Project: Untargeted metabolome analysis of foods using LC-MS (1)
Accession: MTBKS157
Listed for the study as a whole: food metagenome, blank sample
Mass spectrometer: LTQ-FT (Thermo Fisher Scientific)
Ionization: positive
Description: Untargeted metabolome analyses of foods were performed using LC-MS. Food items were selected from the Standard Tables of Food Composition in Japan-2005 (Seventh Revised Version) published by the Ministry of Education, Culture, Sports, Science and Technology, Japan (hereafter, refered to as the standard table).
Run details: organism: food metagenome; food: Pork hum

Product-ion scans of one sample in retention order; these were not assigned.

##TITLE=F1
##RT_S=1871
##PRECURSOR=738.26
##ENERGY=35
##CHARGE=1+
424.17 : 4, 442.12 : 5, 460.18 : 15, 553.11 : 2, 571.16 : 8, 589.20 : 100
609.18 : 17, 684.97 : 2, 702.27 : 8, 703.50 : 3, 711.46 : 2, 719.54 : 2
720.21 : 33, 721.22 : 3, 728.99 : 4

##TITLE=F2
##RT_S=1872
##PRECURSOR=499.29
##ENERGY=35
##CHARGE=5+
385.90 : 10, 446.38 : 68, 447.00 : 33, 487.05 : 19, 518.65 : 13, 529.28 : 46
535.00 : 100, 729.46 : 11, 1946.90 : 28, 1950.35 : 17, 1961.44 : 10, 1963.98 : 19
1966.29 : 34, 1969.17 : 16, 1973.80 : 11, 1984.66 : 31, 1986.97 : 12, 1992.51 : 15

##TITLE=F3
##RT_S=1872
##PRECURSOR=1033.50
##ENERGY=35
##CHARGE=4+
927.91 : 27, 941.92 : 21, 953.60 : 9, 994.52 : 40, 995.33 : 11, 1166.17 : 9
1204.32 : 12, 1230.15 : 8, 1236.41 : 100, 1237.21 : 24, 1249.92 : 10, 1255.38 : 46
1256.12 : 22, 1430.29 : 9, 1951.57 : 10, 1958.75 : 14, 1990.49 : 12, 1998.60 : 22

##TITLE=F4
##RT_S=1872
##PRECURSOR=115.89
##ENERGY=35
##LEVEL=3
69.93 : 100

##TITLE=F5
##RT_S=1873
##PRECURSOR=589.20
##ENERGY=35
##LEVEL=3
258.07 : 13, 296.14 : 8, 313.17 : 10, 314.02 : 6, 331.14 : 20, 332.20 : 11
349.00 : 7, 372.62 : 5, 424.24 : 28, 442.29 : 19, 443.29 : 9, 460.17 : 19
460.92 : 15, 535.13 : 7, 553.40 : 26, 554.28 : 11, 571.31 : 100, 572.32 : 16

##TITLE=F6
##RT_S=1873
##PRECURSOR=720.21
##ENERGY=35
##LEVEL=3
331.88 : 7, 389.28 : 15, 390.22 : 6, 406.29 : 12, 442.31 : 4, 505.36 : 6
518.21 : 7, 554.26 : 14, 571.25 : 100, 574.28 : 9, 589.18 : 17, 608.42 : 10
609.50 : 15, 638.98 : 11, 684.22 : 25, 691.90 : 6, 702.29 : 42, 703.30 : 26

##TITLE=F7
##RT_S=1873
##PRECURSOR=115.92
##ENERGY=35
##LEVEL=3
69.99 : 100, 90.76 : 5

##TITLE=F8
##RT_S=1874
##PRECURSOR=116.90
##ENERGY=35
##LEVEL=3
70.00 : 24, 70.92 : 100

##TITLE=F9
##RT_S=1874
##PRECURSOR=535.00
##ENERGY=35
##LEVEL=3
273.25 : 6, 282.12 : 6, 337.32 : 29, 338.48 : 10, 377.26 : 34, 385.88 : 49
416.85 : 7, 417.96 : 7, 434.47 : 100, 475.01 : 6, 502.34 : 7, 509.47 : 7
511.02 : 21, 518.38 : 42, 518.99 : 54, 520.21 : 7, 522.91 : 8, 525.72 : 8

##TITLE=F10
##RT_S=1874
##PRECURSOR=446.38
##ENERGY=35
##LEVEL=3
128.94 : 28, 146.97 : 6, 183.20 : 61, 207.92 : 23, 227.72 : 9, 228.36 : 15
258.51 : 5, 285.84 : 14, 293.99 : 6, 357.29 : 12, 371.62 : 21, 388.43 : 59
396.80 : 100, 397.51 : 32, 429.15 : 31, 437.88 : 68

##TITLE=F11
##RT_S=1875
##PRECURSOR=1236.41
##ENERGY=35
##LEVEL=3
849.11 : 36, 1023.50 : 23, 1117.97 : 100, 1195.48 : 22

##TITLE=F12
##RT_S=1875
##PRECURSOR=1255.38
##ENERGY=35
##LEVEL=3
462.89 : 10, 506.17 : 32, 639.63 : 66, 1023.66 : 51, 1147.33 : 49, 1193.21 : 33
1203.68 : 36, 1220.50 : 9, 1231.18 : 45, 1236.90 : 100

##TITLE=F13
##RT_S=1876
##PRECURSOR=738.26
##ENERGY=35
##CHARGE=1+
331.18 : 4, 424.23 : 4, 442.27 : 4, 460.01 : 11, 553.30 : 4, 571.18 : 10
572.22 : 3, 589.24 : 100, 592.51 : 2, 609.22 : 17, 685.00 : 3, 687.92 : 6
702.10 : 13, 703.32 : 2, 705.65 : 4, 719.10 : 4, 720.25 : 33, 721.28 : 2

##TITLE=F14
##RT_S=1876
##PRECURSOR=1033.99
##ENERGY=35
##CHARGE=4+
927.68 : 55, 941.75 : 17, 994.45 : 43, 1204.02 : 17, 1236.39 : 100, 1237.05 : 29
1255.22 : 33, 1255.90 : 48, 1365.69 : 11, 1908.88 : 12, 1933.49 : 19, 1954.43 : 11
1966.72 : 13, 1983.80 : 34, 1984.47 : 16, 1988.24 : 37, 1993.51 : 12, 1994.55 : 17

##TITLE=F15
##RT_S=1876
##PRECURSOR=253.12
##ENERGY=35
165.98 : 100, 207.05 : 52, 223.65 : 6, 226.08 : 7, 230.70 : 6, 235.13 : 91
236.10 : 14, 244.60 : 10

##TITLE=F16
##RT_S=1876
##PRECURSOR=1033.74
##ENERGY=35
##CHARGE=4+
927.48 : 23, 941.91 : 15, 953.60 : 10, 994.32 : 22, 1166.21 : 13, 1193.63 : 9
1230.39 : 26, 1236.43 : 100, 1255.47 : 56, 1849.36 : 11, 1944.15 : 9, 1950.75 : 11
1953.10 : 9, 1977.01 : 27, 1983.49 : 8, 1995.40 : 11, 1997.99 : 8, 1999.26 : 12

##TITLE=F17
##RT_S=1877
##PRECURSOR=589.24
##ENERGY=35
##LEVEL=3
244.22 : 8, 258.12 : 21, 259.03 : 9, 286.14 : 13, 314.14 : 13, 331.06 : 9
332.02 : 22, 349.11 : 9, 424.31 : 27, 442.17 : 32, 460.13 : 24, 461.05 : 11
527.50 : 8, 536.31 : 11, 553.25 : 13, 554.30 : 15, 571.27 : 100, 572.17 : 9

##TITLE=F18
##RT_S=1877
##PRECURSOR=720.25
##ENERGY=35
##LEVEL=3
315.23 : 30, 372.08 : 49, 373.19 : 10, 389.72 : 32, 436.36 : 23, 442.20 : 78
510.19 : 28, 543.23 : 56, 552.99 : 24, 571.30 : 100, 589.29 : 17, 591.08 : 45
684.26 : 11, 685.36 : 71, 694.78 : 21, 702.26 : 83

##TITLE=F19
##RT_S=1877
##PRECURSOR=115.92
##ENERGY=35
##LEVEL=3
69.84 : 100

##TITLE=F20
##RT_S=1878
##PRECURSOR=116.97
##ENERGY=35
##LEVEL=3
69.96 : 41, 70.93 : 100, 88.66 : 6

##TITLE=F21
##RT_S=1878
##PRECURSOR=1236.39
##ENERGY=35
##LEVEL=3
849.40 : 51, 1023.33 : 56, 1042.61 : 23, 1091.06 : 11, 1101.05 : 11, 1115.40 : 19
1148.55 : 19, 1149.48 : 23, 1152.66 : 12, 1159.89 : 15, 1166.43 : 100, 1197.59 : 12
1201.70 : 17, 1203.86 : 18, 1204.57 : 17, 1207.10 : 11, 1211.51 : 18, 1222.26 : 23

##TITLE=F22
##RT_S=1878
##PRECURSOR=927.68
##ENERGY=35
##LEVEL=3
325.89 : 10, 354.65 : 17, 564.29 : 18, 599.94 : 48, 696.53 : 14, 722.33 : 19
735.59 : 12, 796.45 : 64, 811.51 : 9, 849.74 : 100, 919.51 : 16

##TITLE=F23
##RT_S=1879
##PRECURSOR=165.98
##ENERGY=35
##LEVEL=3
119.94 : 100, 148.97 : 14

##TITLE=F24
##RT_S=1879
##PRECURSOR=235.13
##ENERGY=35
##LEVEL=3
119.90 : 3, 166.06 : 3, 189.00 : 12, 206.24 : 40, 207.05 : 100

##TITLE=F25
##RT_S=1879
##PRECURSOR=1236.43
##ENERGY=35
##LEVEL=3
681.47 : 16, 832.32 : 6, 849.15 : 13, 850.27 : 10, 854.07 : 16, 1019.39 : 6
1023.14 : 29, 1024.09 : 47, 1072.58 : 25, 1073.26 : 16, 1092.28 : 5, 1154.20 : 56
1160.24 : 7, 1166.22 : 100, 1192.09 : 49, 1204.28 : 97, 1215.51 : 19, 1216.41 : 17

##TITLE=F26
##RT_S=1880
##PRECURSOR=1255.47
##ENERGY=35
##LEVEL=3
396.45 : 24, 494.52 : 6, 566.93 : 10, 681.75 : 22, 866.27 : 14, 1023.74 : 100
1024.84 : 34, 1220.35 : 9, 1243.83 : 27

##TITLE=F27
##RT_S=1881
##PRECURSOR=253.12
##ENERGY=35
165.98 : 100, 207.05 : 52, 223.67 : 2, 226.17 : 2, 230.68 : 5, 235.08 : 91
236.07 : 8, 244.53 : 4

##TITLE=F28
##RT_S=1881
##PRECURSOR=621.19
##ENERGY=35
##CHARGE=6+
474.52 : 39, 516.50 : 15, 520.21 : 24, 576.28 : 100, 610.22 : 51, 632.19 : 18
666.50 : 18, 688.19 : 16, 830.68 : 64, 914.47 : 42, 915.24 : 37, 1972.71 : 53
1974.42 : 80, 1977.40 : 68, 1980.43 : 37, 1982.97 : 15, 1988.99 : 23, 1993.34 : 31

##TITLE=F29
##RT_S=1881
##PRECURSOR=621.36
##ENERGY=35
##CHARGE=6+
474.48 : 34, 516.70 : 27, 520.20 : 15, 576.39 : 100, 610.27 : 53, 632.39 : 33
666.31 : 32, 779.51 : 15, 830.51 : 48, 831.15 : 29, 914.79 : 72, 1886.18 : 24
1935.54 : 15, 1936.63 : 24, 1955.46 : 76, 1971.88 : 72, 1984.76 : 21, 1995.18 : 78

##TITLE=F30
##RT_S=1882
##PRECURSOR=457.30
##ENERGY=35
396.29 : 17, 402.19 : 13, 405.35 : 9, 421.12 : 14, 424.57 : 11, 428.80 : 12
432.65 : 16, 433.40 : 15, 438.62 : 36, 439.43 : 63, 440.30 : 20, 442.02 : 19
445.01 : 40, 445.87 : 17, 446.47 : 14, 447.83 : 100, 448.43 : 28, 450.19 : 49
